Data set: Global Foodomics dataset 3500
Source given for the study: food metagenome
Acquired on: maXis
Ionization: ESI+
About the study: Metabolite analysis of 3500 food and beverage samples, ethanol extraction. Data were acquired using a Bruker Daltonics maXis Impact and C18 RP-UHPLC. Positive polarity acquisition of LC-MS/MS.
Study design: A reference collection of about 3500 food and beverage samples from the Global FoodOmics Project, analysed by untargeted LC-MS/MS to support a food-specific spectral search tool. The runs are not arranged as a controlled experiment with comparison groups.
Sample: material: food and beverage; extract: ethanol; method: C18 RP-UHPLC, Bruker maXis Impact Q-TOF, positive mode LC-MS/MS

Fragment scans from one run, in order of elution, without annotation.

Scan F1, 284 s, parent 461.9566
LARGE: 133.0881, 89.0618, 102.0695, 177.1154, 73.0303, 124.0818
MEDIUM: 80.0565, 58.0453, 87.0456, 146.0970, 111.0749, 155.1024, 134.0919, 90.0639

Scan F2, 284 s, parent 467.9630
LARGE: 133.0882, 89.0615, 177.1149, 102.0704, 124.0836
MEDIUM: 73.0304, 146.0949, 437.2415, 221.1435, 87.0460, 80.0566, 58.0444, 134.0914, 155.1029

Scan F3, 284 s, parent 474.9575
LARGE: 133.0883, 89.0617, 177.1158
MEDIUM: 144.0788, 174.0758, 124.0833, 102.0706, 221.1435, 87.0454, 251.0828, 161.0680, 218.1027, 139.0531, 240.1175

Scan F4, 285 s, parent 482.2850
LARGE: 133.0883, 89.0619, 177.1147, 144.0788, 166.0940
MEDIUM: 124.0820, 221.1418, 102.0689, 196.0907, 437.2446, 277.0999, 251.0833, 174.0753, 137.0647

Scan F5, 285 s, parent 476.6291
LARGE: 133.0876, 89.0612, 102.0691, 177.1147, 73.0302, 124.0816
MEDIUM: 80.0555, 58.0450, 87.0460, 146.0963, 155.0995, 134.0924, 111.0745
SMALL: 90.0651

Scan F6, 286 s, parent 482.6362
LARGE: 133.0871, 89.0612, 177.1143, 102.0695
MEDIUM: 124.0826, 146.0957, 80.0569, 144.0782, 73.0307, 87.0457, 58.0452, 437.2433, 131.0689, 393.2127

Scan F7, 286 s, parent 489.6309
LARGE: 133.0874, 89.0608, 177.1142
MEDIUM: 124.0825, 144.0782, 102.0690, 166.0923, 174.0739, 221.1419, 80.0562, 139.0542, 188.1066, 137.0638, 155.1010

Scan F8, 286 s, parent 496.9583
LARGE: 133.0875, 177.1145, 89.0616, 144.0788
MEDIUM: 102.0693, 166.0918, 124.0817, 221.1428, 277.0981, 174.0746, 188.1046, 251.0838, 137.0656, 80.0555

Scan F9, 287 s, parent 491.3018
LARGE: 133.0869, 89.0607, 102.0684, 177.1132, 124.0812
MEDIUM: 73.0299, 80.0558, 58.0447, 146.0948, 87.0445, 155.1003, 111.0729, 134.0894, 221.1416

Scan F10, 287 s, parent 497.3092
LARGE: 133.0869, 89.0607, 177.1133, 124.0813, 102.0689
MEDIUM: 144.0783, 146.0945, 80.0556, 73.0292, 437.2353, 87.0448, 221.1388, 155.1013, 481.2638

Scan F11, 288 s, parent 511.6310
LARGE: 133.0869, 89.0608, 177.1131, 144.0778, 166.0905
MEDIUM: 124.0816, 221.1385, 102.0686, 188.1040, 146.0952, 174.0739, 196.0880, 134.0913, 80.0553

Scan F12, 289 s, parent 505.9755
LARGE: 133.0863, 89.0602, 102.0681, 124.0810, 177.1121
MEDIUM: 80.0552, 73.0297, 87.0447, 146.0938, 58.0446, 155.1001, 221.1375, 134.0899, 111.0741

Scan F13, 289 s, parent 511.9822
LARGE: 133.0860, 89.0604, 177.1126, 102.0683, 124.0808
MEDIUM: 146.0939, 80.0551, 144.0775, 73.0299, 221.1398, 481.2615, 134.0895, 437.2354, 166.0908

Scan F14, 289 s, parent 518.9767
LARGE: 133.0863, 89.0605, 177.1122, 102.0683, 124.0810
MEDIUM: 144.0773, 146.0936, 221.1393, 166.0903, 80.0552, 73.0292, 87.0449, 155.0995, 174.0726

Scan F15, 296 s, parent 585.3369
LARGE: 133.0830, 89.0582, 177.1085, 124.0782, 102.0660
MEDIUM: 144.0740, 146.0903, 166.0867, 221.1329, 155.0951, 80.0533, 188.0989, 87.0423, 73.0281

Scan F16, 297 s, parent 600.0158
LARGE: 133.0824, 89.0579, 177.1076, 124.0774, 102.0655
MEDIUM: 144.0728, 146.0908, 155.0956, 221.1333, 166.0861, 80.0530, 87.0423, 73.0270, 188.0992

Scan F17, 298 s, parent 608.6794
LARGE: 133.0809, 89.0569, 124.0761, 177.1054, 102.0641
MEDIUM: 146.0885, 155.0936, 80.0520, 87.0412, 73.0268, 221.1306, 144.0710, 134.0850, 117.0872

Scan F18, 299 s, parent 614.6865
LARGE: 133.0806, 89.0569, 177.1052, 124.0758, 102.0641
MEDIUM: 144.0712, 146.0885, 221.1299, 155.0938, 166.0838, 80.0515, 87.0415, 188.0969, 131.0651

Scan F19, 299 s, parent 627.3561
LARGE: 133.0808, 177.1056, 89.0568, 124.0759
MEDIUM: 144.0718, 102.0641, 166.0840, 221.1303, 155.0933, 146.0879, 188.0964, 87.0411, 80.0520, 134.0835

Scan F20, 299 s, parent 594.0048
LARGE: 133.0812, 89.0569, 177.1044, 102.0633, 124.0761
MEDIUM: 80.0509, 146.0899, 155.0960, 87.0407, 131.0671, 144.0710, 73.0269, 202.0999, 113.0574

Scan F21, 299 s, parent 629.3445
LARGE: 133.0808, 177.1057, 89.0568, 124.0761
MEDIUM: 144.0715, 102.0641, 166.0836, 146.0887, 221.1305, 155.0923, 188.0959, 87.0414, 80.0525, 73.0265

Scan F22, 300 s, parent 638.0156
LARGE: 133.0784, 89.0552, 177.1022, 102.0622, 124.0738
MEDIUM: 146.0859, 144.0686, 155.0903, 80.0505, 221.1260, 87.0396, 166.0810, 73.0251, 134.0819

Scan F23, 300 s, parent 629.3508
LARGE: 133.0786, 89.0552, 177.1020, 124.0733
MEDIUM: 102.0625, 146.0863, 144.0690, 155.0918, 221.1272, 80.0506, 188.0939, 87.0393, 131.0637, 166.0798

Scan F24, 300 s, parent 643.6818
LARGE: 133.0786, 177.1023, 89.0551, 124.0737
MEDIUM: 144.0694, 102.0622, 166.0813, 146.0853, 221.1256, 155.0902, 188.0919, 87.0401, 80.0507, 134.0816

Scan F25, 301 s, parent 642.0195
LARGE: 133.0785, 177.1027, 89.0553, 124.0736, 102.0621
MEDIUM: 144.0685, 146.0858, 221.1265, 155.0911, 166.0805, 80.0505, 87.0400, 134.0829, 188.0925

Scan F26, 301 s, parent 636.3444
LARGE: 133.0784, 89.0552, 124.0740, 177.1024, 102.0620
MEDIUM: 146.0860, 155.0909, 80.0505, 87.0402, 221.1269, 73.0248, 111.0672, 131.0635, 144.0688

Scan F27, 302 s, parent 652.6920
LARGE: 133.0787, 89.0552, 177.1026, 124.0737, 102.0623
MEDIUM: 146.0860, 155.0903, 80.0504, 144.0689, 87.0398, 221.1253, 73.0253, 166.0807, 111.0675

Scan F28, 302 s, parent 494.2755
LARGE: 133.0787, 89.0553, 177.1028, 102.0617, 124.0734
MEDIUM: 73.0250, 80.0505, 146.0853, 144.0685, 87.0399, 174.0630, 437.2117, 134.0801, 131.0594

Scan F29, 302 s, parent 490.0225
LARGE: 133.0786, 89.0553, 102.0624, 124.0740, 177.1035, 73.0257
MEDIUM: 80.0511, 146.0849, 87.0393, 58.0400, 137.0549, 134.0820, 111.0676, 131.0620

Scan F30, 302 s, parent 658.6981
LARGE: 133.0786, 89.0550, 177.1027, 102.0628, 124.0742
MEDIUM: 144.0684, 146.0859, 166.0816, 221.1266, 155.0905, 131.0627, 87.0397, 188.0920, 80.0513

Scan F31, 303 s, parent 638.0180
LARGE: 133.0779, 89.0557, 102.0620, 177.1021
MEDIUM: 124.0733, 146.0856, 80.0508, 221.1249, 155.0897, 144.0685, 87.0387, 73.0258, 188.0933, 123.0483

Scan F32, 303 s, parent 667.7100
LARGE: 133.0803, 89.0565, 177.1051, 102.0636, 124.0757
MEDIUM: 146.0877, 155.0924, 87.0411, 144.0711, 80.0516, 221.1292, 73.0260, 111.0680, 131.0659

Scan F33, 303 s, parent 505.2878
LARGE: 133.0804, 89.0565, 102.0633, 124.0749, 177.1046
MEDIUM: 80.0527, 146.0878, 73.0260, 144.0704, 58.0418, 87.0410, 155.0921, 481.2379, 437.2132

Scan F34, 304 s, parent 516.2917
LARGE: 133.0803, 89.0565, 177.1044, 102.0636, 124.0756
MEDIUM: 146.0871, 144.0706, 73.0265, 80.0521, 87.0406, 221.1282, 155.0922, 58.0415, 166.0834

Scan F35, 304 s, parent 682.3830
LARGE: 133.0803, 89.0563, 177.1043, 124.0750, 102.0638
MEDIUM: 146.0873, 155.0918, 80.0517, 144.0715, 87.0406, 221.1290, 175.0873, 73.0258, 134.0838

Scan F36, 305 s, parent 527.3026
LARGE: 133.0806, 89.0570, 177.1055, 102.0641, 124.0761
MEDIUM: 73.0263, 146.0887, 80.0523, 144.0709, 87.0409, 221.1297, 155.0932, 481.2440, 58.0418

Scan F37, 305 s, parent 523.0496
LARGE: 133.0808, 89.0567, 102.0640, 124.0761, 177.1056
MEDIUM: 73.0269, 80.0524, 87.0418, 146.0884, 58.0419, 144.0717, 155.0938, 131.0662, 111.0688

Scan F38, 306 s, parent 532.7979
LARGE: 133.0807, 89.0568, 102.0640, 177.1056, 124.0760
MEDIUM: 80.0520, 73.0268, 146.0882, 87.0415, 58.0422, 221.1298, 155.0931, 134.0848, 131.0651

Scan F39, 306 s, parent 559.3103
LARGE: 133.0809, 89.0568, 177.1059, 124.0758, 144.0714, 102.0643
MEDIUM: 166.0839, 146.0882, 73.0265, 221.1291, 155.0932, 188.0950, 80.0518, 556.0374

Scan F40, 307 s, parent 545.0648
LARGE: 133.0816, 89.0574, 102.0647, 177.1066, 124.0770
MEDIUM: 80.0527, 73.0269, 146.0890, 87.0419, 155.0948, 111.0701, 58.0426, 144.0710, 221.1315

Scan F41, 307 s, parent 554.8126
LARGE: 133.0816, 89.0574, 102.0648, 177.1066, 124.0769
MEDIUM: 80.0526, 146.0895, 73.0270, 87.0418, 155.0947, 58.0427, 111.0695, 144.0721, 221.1306

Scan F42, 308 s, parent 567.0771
LARGE: 133.0819, 89.0574, 124.0770, 102.0644, 177.1068
MEDIUM: 146.0888, 80.0527, 73.0271, 87.0420, 155.0947, 144.0729, 221.1313, 58.0425, 134.0854

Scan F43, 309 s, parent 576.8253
LARGE: 133.0819, 89.0575, 102.0646, 124.0768, 177.1066
MEDIUM: 80.0525, 146.0893, 73.0272, 144.0723, 155.0941, 87.0419, 221.1317, 166.0848, 131.0660

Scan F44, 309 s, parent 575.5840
LARGE: 133.0818, 89.0575, 124.0770, 177.1069, 102.0647
MEDIUM: 146.0894, 80.0531, 73.0269, 87.0416, 155.0945, 144.0724, 221.1321, 166.0847, 134.0857

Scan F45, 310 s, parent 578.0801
LARGE: 133.0808, 89.0572, 102.0639, 124.0761, 177.1053
MEDIUM: 146.0880, 80.0520, 73.0263, 87.0416, 155.0937, 221.1303, 134.0847, 58.0421, 111.0693

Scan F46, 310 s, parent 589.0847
LARGE: 133.0808, 89.0570, 124.0761, 102.0641, 177.1057
MEDIUM: 146.0881, 80.0522, 73.0266, 155.0932, 87.0413, 221.1297, 144.0714, 134.0835, 131.0654

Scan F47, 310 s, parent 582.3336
LARGE: 133.0808, 89.0569, 177.1058, 124.0761, 102.0641
MEDIUM: 146.0879, 144.0713, 80.0527, 73.0271, 87.0418, 155.0933, 168.1001, 166.0838, 111.0697

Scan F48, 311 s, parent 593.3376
LARGE: 133.0806, 89.0568, 124.0760, 177.1058, 102.0639
MEDIUM: 146.0890, 144.0715, 80.0521, 155.0925, 73.0261, 87.0412, 221.1302, 166.0833, 168.0991

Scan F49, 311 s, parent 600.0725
LARGE: 133.0766, 89.0539, 124.0722, 102.0606, 177.0994
MEDIUM: 146.0832, 80.0493, 73.0242, 155.0881, 87.0384, 221.1228, 144.0672, 134.0800, 58.0405

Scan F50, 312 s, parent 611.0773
LARGE: 133.0765, 89.0540, 124.0721, 177.0998, 102.0607
MEDIUM: 146.0836, 80.0496, 155.0882, 73.0242, 87.0387, 144.0671, 221.1223, 166.0787, 168.0952

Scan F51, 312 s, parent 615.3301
LARGE: 133.0767, 89.0540, 177.0995, 124.0721, 102.0604
MEDIUM: 146.0834, 144.0666, 221.1228, 80.0494, 166.0793, 155.0887, 87.0389, 73.0241, 168.0960

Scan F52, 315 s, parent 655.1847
LARGE: 133.0937, 89.0654, 177.1227, 124.0880, 102.0738
MEDIUM: 146.1023, 155.1084, 80.0599, 87.0494, 221.1511, 144.0855, 73.0335, 134.0971, 166.0997

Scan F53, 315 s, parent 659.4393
LARGE: 133.0935, 177.1223, 89.0654, 124.0881, 102.0737
MEDIUM: 146.1023, 144.0851, 221.1513, 155.1080, 166.0995, 80.0599, 87.0499, 168.1174, 188.1147

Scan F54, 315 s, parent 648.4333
LARGE: 133.0934, 89.0652, 177.1226, 124.0880, 102.0737, 146.1022
MEDIUM: 155.1086, 144.0855, 80.0597, 87.0493, 221.1511, 73.0332, 166.0996, 168.1165

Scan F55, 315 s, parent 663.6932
LARGE: 133.0937, 89.0654, 124.0880, 177.1224, 102.0739, 146.1025
MEDIUM: 155.1081, 80.0596, 221.1512, 144.0855, 87.0497, 73.0333, 166.0995, 134.0968

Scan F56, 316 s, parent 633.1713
LARGE: 133.0936, 89.0652, 117.0250, 124.0878, 102.0736, 177.1226, 146.1023
MEDIUM: 80.0601, 155.1078, 87.0501, 168.1178, 221.1509, 73.0335, 144.0852

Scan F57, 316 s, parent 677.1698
LARGE: 133.0878, 89.0615, 177.1147, 124.0826, 102.0694
MEDIUM: 146.0959, 155.1015, 80.0563, 87.0460, 221.1417, 73.0304, 144.0790, 134.0917, 168.1093

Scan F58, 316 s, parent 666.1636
LARGE: 133.0879, 89.0614, 124.0827, 102.0691, 177.1149
MEDIUM: 146.0962, 155.1015, 80.0566, 87.0457, 73.0302, 221.1414, 134.0918, 131.0719, 144.0791

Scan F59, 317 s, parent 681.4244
LARGE: 133.0877, 89.0614, 177.1148, 124.0823, 102.0691
MEDIUM: 146.0957, 155.1015, 144.0787, 221.1416, 80.0565, 87.0455, 166.0929, 168.1096, 73.0304

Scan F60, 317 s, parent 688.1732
LARGE: 133.0878, 89.0614, 124.0826, 177.1144, 102.0693, 146.0960
MEDIUM: 155.1014, 80.0562, 221.1416, 87.0458, 73.0303, 168.1095, 144.0789, 131.0722
